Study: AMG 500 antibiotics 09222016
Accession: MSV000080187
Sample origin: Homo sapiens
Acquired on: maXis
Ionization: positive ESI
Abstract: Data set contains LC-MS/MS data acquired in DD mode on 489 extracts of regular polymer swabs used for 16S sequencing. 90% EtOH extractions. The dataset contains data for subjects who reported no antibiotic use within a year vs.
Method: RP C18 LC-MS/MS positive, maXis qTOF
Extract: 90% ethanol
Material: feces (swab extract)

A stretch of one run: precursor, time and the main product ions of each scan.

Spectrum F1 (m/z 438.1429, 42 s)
119.1359 9
129.9713 5
146.0000 5
156.0035 6
178.0488 7
194.9920 6
195.0525 19
196.9966 9
203.0824 8
207.0560 14
219.8757 5
229.8589 5
233.0707 8
251.0777 11
252.9892 6
265.0851 5
277.0957 7
279.0674 5
329.9164 5
365.2213 6
366.1095 6
377.2448 5
379.1362 13
380.8265 5
386.7206 6
393.1226 5
416.7772 5
438.1448 100

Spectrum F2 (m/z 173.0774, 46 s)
84.9594 9
86.0965 14
90.9027 6
125.9628 8
131.9290 6
148.9777 9
149.9394 18
150.0070 18
155.9700 11
167.9478 11
167.9732 6
167.9962 12
173.0792 100

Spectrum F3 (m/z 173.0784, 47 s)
84.9556 6
86.0973 14
87.0458 3
88.9486 10
106.0250 7
122.0232 9
140.9482 10
143.0025 9
149.9430 11
149.9960 9
157.0758 7
162.0031 7
167.9529 6
173.0784 100

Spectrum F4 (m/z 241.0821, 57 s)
113.0371 5
115.0050 5
128.0081 4
133.0299 7
139.0548 7
146.0428 11
152.0598 4
159.0658 5
160.9913 6
161.0647 7
167.0296 5
168.0554 11
169.0367 7
169.9757 3
172.0376 5
177.0579 4
188.8768 6
190.0453 6
190.0694 26
195.1206 5
203.0730 33
207.0516 5
212.0828 22
217.0100 5
218.0780 9
223.1304 6
226.0439 7
241.0840 100

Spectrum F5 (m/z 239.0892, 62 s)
89.0589 32
113.0972 13
121.1023 17
133.0733 13
137.0971 15
147.0989 12
155.1087 12
163.0737 13
163.9371 8
170.9434 13
177.1117 8
179.9023 14
192.1024 13
194.0265 8
195.0458 16
198.9549 8
202.9168 5
214.9272 10
214.9999 10
221.1357 14
232.9976 12
239.0912 100

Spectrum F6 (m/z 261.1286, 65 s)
85.0235 11
115.0528 9
195.0559 7
198.0432 13
201.1090 16
203.0132 11
220.0068 5
225.0869 16
235.0465 7
239.0996 7
261.1285 100

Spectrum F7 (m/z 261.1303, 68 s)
86.0970 10
111.1206 9
130.0609 15
146.0842 16
148.9742 8
164.9841 16
183.0779 10
196.9160 16
201.1117 14
205.0012 13
221.2545 11
224.0802 8
238.0155 9
254.9456 13
257.0869 14
259.1278 13
261.1301 100

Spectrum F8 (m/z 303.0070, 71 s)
87.0409 11
90.9498 14
90.9753 14
107.0502 13
119.0178 13
148.9654 21
149.0247 16
152.9603 11
159.0917 10
176.9661 55
191.0619 13
212.9888 48
220.9593 15
229.0720 11
230.9958 16
236.0018 14
241.2049 10
247.1203 10
260.8806 15
261.9810 12
274.9854 20
279.9932 100
280.2451 13
280.9938 17
298.0056 36
298.0350 10
301.1331 12
301.1902 10

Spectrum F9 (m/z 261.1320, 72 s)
85.0993 12
105.0308 18
139.0506 13
160.0804 20
207.0580 14
218.0854 10
221.0313 12
234.0089 9
234.0963 11
236.9493 12
252.0127 12
259.1172 12
261.1314 100

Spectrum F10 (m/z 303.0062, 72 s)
104.0313 20
117.0409 21
134.9709 19
138.9899 18
148.9696 23
149.0280 21
167.9800 30
170.9809 23
176.9605 27
194.9716 14
200.9870 17
220.8847 16
230.9948 30
233.9990 15
235.9996 22
236.9574 15
238.9657 23
239.9818 16
254.0068 26
261.1257 17
263.1462 15
277.1448 18
279.9154 22
279.9874 100
281.9150 16
295.9641 15
297.9958 45
301.1228 23

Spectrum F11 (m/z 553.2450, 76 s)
115.9630 8
133.9693 4
149.0234 4
186.9419 6
203.0213 4
205.9874 4
243.0367 5
268.2742 3
279.1219 3
310.1536 4
311.0417 4
422.9728 4
438.2247 3
441.1332 4
449.8507 4
450.4738 3
495.2369 30
495.4403 4
496.2286 3
496.7631 3
506.8834 4
510.6977 3
527.8685 5
534.0317 3
536.9930 4
537.0500 4
551.3419 3
553.2455 100

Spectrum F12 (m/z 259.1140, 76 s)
115.0231 18
145.0475 11
155.9142 11
156.0603 13
159.1151 12
161.1294 14
181.8587 7
183.1423 18
189.0757 6
223.0570 18
257.1722 6
259.1149 100

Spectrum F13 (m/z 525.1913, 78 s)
115.0558 4
121.0363 6
145.0200 4
145.8980 6
153.1303 4
177.0396 3
189.0444 7
194.0003 4
205.0896 4
251.0816 3
259.0963 4
260.0164 5
274.0850 4
294.0309 4
309.2475 4
322.1313 4
348.0447 4
351.0793 4
355.2212 4
412.0216 6
433.1683 4
438.1146 6
449.1667 5
467.1742 7
481.1939 4
503.7315 4
523.2681 6
525.1909 100

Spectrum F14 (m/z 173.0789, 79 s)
90.9017 9
118.9210 7
120.9809 5
126.9722 12
128.9845 5
130.9661 8
131.9263 7
137.0911 5
137.9633 5
148.9760 7
149.9419 13
161.0633 6
167.9675 7
173.0778 100

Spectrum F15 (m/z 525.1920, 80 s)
98.1095 3
100.9895 2
112.0412 4
115.0047 3
149.0210 2
151.0213 3
163.0282 3
173.9985 3
189.0402 4
207.0553 2
222.0792 3
224.0628 3
251.0794 7
279.9747 4
293.9735 3
311.1049 3
335.1099 3
339.9358 3
348.9490 3
371.1074 3
379.1612 3
448.1329 2
467.1854 4
482.5437 3
482.9659 3
505.3270 2
515.8442 3
525.1927 100

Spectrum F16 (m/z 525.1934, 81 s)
149.0190 3
149.0375 3
161.0114 3
191.0489 4
195.9997 3
207.0533 13
207.9276 3
216.9434 3
221.0708 8
225.0678 3
233.0935 3
263.0521 3
272.3320 3
275.1115 3
282.8842 3
287.1239 3
303.8233 2
312.9519 2
313.2244 3
335.1771 3
340.2222 3
343.8156 3
423.1510 3
454.4189 3
476.9215 4
495.9805 3
523.3272 3
525.1932 100

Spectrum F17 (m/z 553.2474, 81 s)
115.9631 3
133.9713 3
133.9942 2
148.0161 2
174.9968 2
183.9492 2
192.9489 2
250.9094 3
268.0082 3
305.1653 3
317.1270 3
317.2531 3
348.8717 3
353.2824 2
360.4123 2
389.1819 3
395.4728 2
467.0337 2
488.0887 2
494.9878 2
495.2409 25
496.2410 13
497.2498 4
515.0660 2
529.8589 2
537.5115 3
550.1526 2
553.2474 100

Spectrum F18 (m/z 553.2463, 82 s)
91.0508 3
133.9683 4
135.9819 2
202.8919 2
230.1014 3
245.9330 2
306.9541 3
337.1042 2
342.2543 3
352.9277 2
403.1687 2
407.1949 3
416.1382 4
418.9888 2
438.2314 3
469.7959 3
471.9832 2
492.7677 2
493.7170 2
494.8799 2
495.2437 20
496.2353 4
498.2574 3
499.0298 2
515.9630 3
527.9940 3
537.2593 3
553.2455 100

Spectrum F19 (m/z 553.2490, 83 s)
111.1196 3
183.9508 2
203.0657 2
224.0606 3
245.9355 2
245.9861 2
246.9224 2
250.9197 3
275.0270 2
306.8586 2
308.1220 2
382.8087 2
388.7346 2
402.9730 2
411.1614 3
414.8434 2
415.8624 2
437.2382 7
451.9536 2
467.9374 2
469.4532 2
480.9896 2
495.2392 42
496.2433 12
510.2244 2
512.2126 3
536.3164 3
553.2455 100

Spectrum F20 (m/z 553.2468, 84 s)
164.0194 2
199.0873 1
204.8331 1
236.1226 2
268.9273 1
303.0533 2
311.2902 1
324.7728 1
341.2300 1
345.1530 1
360.8068 1
431.5126 2
437.2309 11
438.2441 3
453.9776 2
455.2496 1
475.2814 2
487.1533 1
495.1602 2
495.2394 18
496.2498 11
497.2522 3
524.0065 2
527.1229 2
527.9857 1
536.9870 2
539.5369 2
553.2482 100

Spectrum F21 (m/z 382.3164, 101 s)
124.9786 4
131.9750 3
142.9810 3
143.0847 4
156.1381 30
157.1445 6
161.1316 4
171.1402 7
175.0989 4
181.9984 3
182.8816 4
183.1494 100
184.1517 9
188.0161 3
197.0647 4
226.2198 3
248.1200 7
258.0510 6
261.2578 4
286.0191 4
286.0558 5
293.1934 12
323.2299 4
331.2091 3
337.1382 3
342.1802 2
363.8842 3
368.3296 4

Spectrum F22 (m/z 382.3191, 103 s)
123.9005 8
145.0991 4
149.0674 7
156.1376 77
157.0984 6
157.1430 14
163.0201 6
180.1769 7
183.1490 100
184.1520 14
230.1100 5
235.8874 8
236.1196 5
248.1099 6
249.0889 5
279.6932 4
283.8268 4
289.1104 5
293.1866 5
313.2013 4
318.8723 7
331.2180 7
332.2422 5
336.8661 8
340.2339 5
341.1197 5
354.2396 6
358.8590 5

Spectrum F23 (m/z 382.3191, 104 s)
140.0330 9
156.1405 32
159.9759 4
169.0858 5
183.1492 100
199.1656 4
201.0679 7
201.9528 7
230.1107 4
241.0419 2
255.7582 4
274.9667 3
275.0493 4
276.8967 5
289.1098 15
292.9803 6
293.6879 4
310.9623 5
318.8340 5
329.1864 4
331.2040 5
331.8464 3
332.2163 5
345.2253 6
354.1390 5
356.8622 5
375.2108 6
380.6703 5

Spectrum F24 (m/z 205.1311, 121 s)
98.9753 5
125.0015 3
142.9617 4
146.9621 8
163.9448 5
178.0863 3
178.1206 29
179.9698 6
181.9484 12
184.9916 6
196.1310 8
201.1165 5
205.1288 100

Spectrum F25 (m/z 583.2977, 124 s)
125.0583 4
159.0837 4
160.9886 3
174.9379 2
182.0111 3
191.0913 3
219.0367 4
222.0173 5
280.9130 3
318.0592 3
335.1009 3
394.6678 3
396.1028 3
430.8242 2
437.1355 2
438.1217 6
439.1194 3
442.7313 5
480.1436 3
482.1270 4
510.1622 3
513.8464 3
525.2864 20
526.2960 5
527.2840 6
547.3533 2
581.2875 3
583.2924 100

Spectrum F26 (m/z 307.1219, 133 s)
91.0235 9
103.0364 13
115.0085 14
133.0165 16
137.0186 9
139.0533 10
140.0294 12
145.0211 8
155.0452 17
163.0282 9
168.0558 13
181.0643 14
190.0620 9
207.0508 15
221.0693 13
222.0215 8
225.0833 39
247.1018 15
249.1306 12
251.0838 26
256.1013 10
263.8986 8
270.1116 10
278.1197 13
284.0649 9
284.1201 9
291.0699 8
307.1230 100

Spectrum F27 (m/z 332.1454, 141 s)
87.0396 6
89.0573 9
103.0398 16
103.0749 7
119.0209 6
129.0522 6
130.9426 6
133.0817 5
134.0276 6
148.0922 5
161.0944 8
162.9874 6
164.0681 5
167.0446 6
168.0285 6
174.9674 5
201.0229 5
205.0679 6
211.0514 7
221.0477 6
221.0727 10
221.1527 8
248.1052 6
252.8664 6
265.9023 8
291.7001 6
330.1419 11
332.1467 100

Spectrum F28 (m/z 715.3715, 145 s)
89.0591 1
103.0379 1
119.0697 1
609.3203 1
619.8380 1
657.3662 14
658.3659 3
659.3605 1
677.2688 1
712.4075 1
713.3753 1
715.3719 100

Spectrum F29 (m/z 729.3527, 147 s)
103.0391 1
613.3384 3
614.3497 1
671.3455 11
672.3478 3
708.3682 1
709.3672 1
725.4008 1
726.3967 1
727.3939 1
729.3514 100

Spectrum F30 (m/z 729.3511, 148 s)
87.0431 1
103.0382 2
177.1038 1
319.1279 1
363.1652 1
433.2038 1
451.2184 1
613.3333 3
671.3475 16
672.3517 4
673.3559 1
684.3395 1
708.3942 1
725.3967 1
726.4028 2
727.3578 1
727.4094 2
729.3517 100

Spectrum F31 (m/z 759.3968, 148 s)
89.0588 2
103.0414 2
122.1024 1
143.0732 1
143.8949 1
145.0995 1
149.0993 1
175.1103 1
199.0993 1
207.1203 1
225.0610 1
263.1431 1
303.0856 1
305.2051 1
403.1261 1
521.6639 1
575.3386 1
662.2468 1
683.7001 1
701.3909 13
702.3920 3
704.4067 1
739.4235 1
755.4370 2
756.4369 1
757.3883 1
757.4562 2
759.3995 100

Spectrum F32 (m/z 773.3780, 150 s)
103.0406 2
123.0595 1
131.0777 1
151.0755 2
177.1044 1
209.0517 1
255.1056 2
301.1266 2
303.1956 1
306.9754 1
319.1350 1
339.9128 1
345.1531 2
363.1647 1
433.2024 2
451.2230 2
477.2227 2
533.3137 1
539.2769 1
595.3360 2
654.3817 1
657.3644 7
673.3517 1
715.3719 10
716.3649 5
770.4291 2
771.3541 1
773.3770 100

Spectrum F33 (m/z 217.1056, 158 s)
86.0619 6
104.0684 6
123.0783 6
132.0224 6
166.9052 6
167.0483 5
168.9400 6
193.0126 4
196.9427 9
198.1873 35
199.1914 8
208.0004 9
217.1038 100

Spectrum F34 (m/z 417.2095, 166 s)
81.0695 4
111.0743 3
116.0713 3
125.0230 4
149.0191 6
163.0571 4
164.1151 6
165.0995 4
166.0922 4
170.1267 4
176.0410 4
181.0818 4
184.0874 5
193.0528 5
194.0467 5
210.1775 5
223.0727 4
235.1370 4
244.9409 4
258.1180 5
310.8811 4
355.6784 5
359.2025 11
369.1435 4
399.1946 11
414.1874 3
414.6923 7
417.2101 100

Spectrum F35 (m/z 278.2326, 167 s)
81.0307 8
83.0841 2
88.0765 12
109.1023 7
123.0800 4
132.0990 4
133.0983 4
134.0537 4
138.1042 5
148.0936 3
149.1312 4
165.0799 5
165.1305 4
176.1412 7
182.0990 6
186.1849 24
187.1854 13
188.1934 5
190.1821 7
190.9984 3
195.1236 6
213.1789 7
230.2140 14
231.1989 3
259.1415 6
278.2352 100

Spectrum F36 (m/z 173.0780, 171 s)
83.0480 11
87.0439 11
129.8556 6
130.0844 5
131.9312 9
132.0064 10
132.0444 14
149.9365 7
150.0160 7
167.9513 12
168.0297 21
173.0791 100

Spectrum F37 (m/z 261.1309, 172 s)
91.0526 9
214.0864 8
215.0785 10
242.1470 8
243.1519 5
254.9019 7
259.1156 9
259.2477 7
261.1286 100

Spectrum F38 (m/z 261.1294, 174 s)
86.0572 10
98.9720 5
118.0814 10
151.9643 9
202.0807 7
208.8752 6
217.0964 7
259.1267 9
261.1317 100

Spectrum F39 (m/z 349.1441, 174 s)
91.0525 11
107.0511 22
119.0894 11
123.1135 15
124.0382 14
149.1350 12
162.0905 14
166.0539 19
181.1248 10
183.0804 14
184.1220 13
185.0256 14
189.1750 16
193.1927 19
199.1122 24
199.1688 16
205.1180 13
210.0751 18
227.1050 13
227.2000 13
311.0897 10
321.0591 14
325.9769 12
333.1598 12
334.2336 22
347.1487 11
347.2338 12
349.1417 100

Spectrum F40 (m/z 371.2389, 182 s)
80.0464 5
87.0448 4
121.1040 6
129.0564 11
133.0642 8
144.0442 5
147.0643 13
159.1173 4
161.1037 4
164.1461 5
170.1106 4
172.1127 5
191.0941 4
223.0214 4
225.0455 4
236.0183 5
285.0035 5
290.2076 6
305.1688 11
306.1825 5
307.1700 4
319.7267 7
324.1744 5
329.2123 5
358.1896 5
369.2665 5
369.2871 5
371.2418 100

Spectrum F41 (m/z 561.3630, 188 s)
89.0617 3
93.0696 5
106.0643 3
110.0969 3
114.0621 3
115.0567 3
148.0606 3
151.0676 6
167.0953 4
175.1429 4
177.0165 3
188.0734 3
202.0837 3
244.9672 4
305.1866 3
308.1928 7
370.1716 3
373.1296 3
418.2178 3
469.2499 3
501.3023 4
505.3470 3
530.6459 3
531.2847 4
532.3091 6
550.8104 3
559.6461 4
561.3613 100

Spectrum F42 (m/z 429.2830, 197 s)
112.0208 7
114.0903 8
133.0683 7
138.0556 7
160.0794 5
164.0507 9
166.1260 6
178.9785 7
201.1330 6
209.1149 6
210.9751 7
242.0470 7
322.0269 6
324.9883 7
345.1319 7
368.2793 5
375.1981 6
383.1936 6
387.2408 12
403.1496 11
405.1619 5
407.1346 5
409.3297 10
411.2429 12
427.2545 6
427.2778 7
427.3567 6
429.2812 100

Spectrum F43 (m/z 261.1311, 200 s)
155.0864 14
184.2025 5
185.1351 15
199.1630 9
200.1994 9
237.1056 16
261.1291 100

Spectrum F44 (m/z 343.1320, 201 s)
82.0379 9
85.1030 6
92.0570 15
123.1047 5
128.0625 5
131.0840 5
133.0861 7
163.1482 5
172.0119 7
173.0961 6
176.9925 9
179.0182 11
205.1846 5
227.0683 7
235.0728 5
298.1417 7
300.1606 8
318.1453 7
318.1775 11
319.1861 8
320.1899 8
325.2508 6
325.9520 7
327.0008 8
337.3635 5
341.2143 6
341.2783 8
343.1290 100

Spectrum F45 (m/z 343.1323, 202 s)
81.0648 6
87.0426 10
91.0578 14
95.0393 6
133.0977 5
159.0028 2
162.0650 5
162.1234 6
178.0760 8
181.0490 5
204.0428 6
223.1326 4
226.0531 6
247.1501 4
281.1643 6
299.1717 6
300.1657 8
317.1731 8
318.1829 3
319.1284 3
319.1682 6
325.1526 5
327.2045 5
335.1913 6
341.1432 6
343.1317 100

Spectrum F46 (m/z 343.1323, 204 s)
85.0985 8
97.0991 7
103.0393 8
105.0324 7
112.1232 9
132.0892 7
133.0297 12
133.0620 8
136.0574 6
159.1129 4
163.0828 8
168.1213 7
176.1113 8
213.1832 6
227.9861 8
240.2322 24
263.2021 8
300.1591 3
304.1552 6
317.1768 5
318.1812 7
318.3599 7
320.1562 6
341.1939 3
341.2624 9
343.1327 100

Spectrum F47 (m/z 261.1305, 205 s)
145.1028 7
149.0942 6
163.0543 7
179.0026 5
213.1388 6
218.0023 6
219.1906 10
259.1208 15
259.1811 10
261.1309 100

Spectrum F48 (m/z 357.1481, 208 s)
113.0673 11
117.0708 6
118.0928 7
119.0840 8
173.1036 8
179.0885 7
182.0780 9
187.0168 5
196.1143 7
221.0217 11
242.0694 6
293.1530 5
299.1371 8
313.2518 3
314.1865 24
316.1852 3
316.9695 9
321.0797 3
332.2006 12
351.2550 7
355.2490 20
355.2802 5
357.1469 100

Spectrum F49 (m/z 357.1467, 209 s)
91.0574 7
92.0592 11
98.9855 15
102.0903 7
135.0209 8
147.0836 10
175.1340 9
177.1601 7
196.1386 5
239.1242 7
239.1703 14
259.1733 3
263.2277 6
295.2257 8
296.1717 4
297.1706 4
313.1815 6
314.1875 27
315.1743 6
331.0557 3
331.1909 15
332.1941 43
332.3656 4
332.4087 3
333.1973 19
355.2436 27
357.1447 100

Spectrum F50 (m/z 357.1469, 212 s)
79.0512 9
91.0555 8
105.0715 8
107.0845 4
125.1044 6
134.0787 4
135.0788 6
145.1028 7
146.1744 9
171.0058 6
228.9953 10
243.1386 7
255.0964 6
297.2098 6
313.1881 11
314.1851 16
332.1919 21
333.1944 28
339.2876 11
355.2452 20
357.1469 100

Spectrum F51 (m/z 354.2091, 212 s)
85.0437 10
85.0880 3
91.0543 24
92.0586 5
95.0484 16
98.9846 6
122.0624 6
148.1232 6
159.0154 7
165.0684 5
171.0128 5
175.0760 5
191.1665 3
199.0428 6
222.0622 4
295.1750 5
313.1849 36
314.1938 6
327.7482 4
331.1934 100
332.1983 14
333.1910 7
335.1639 4
348.2542 3
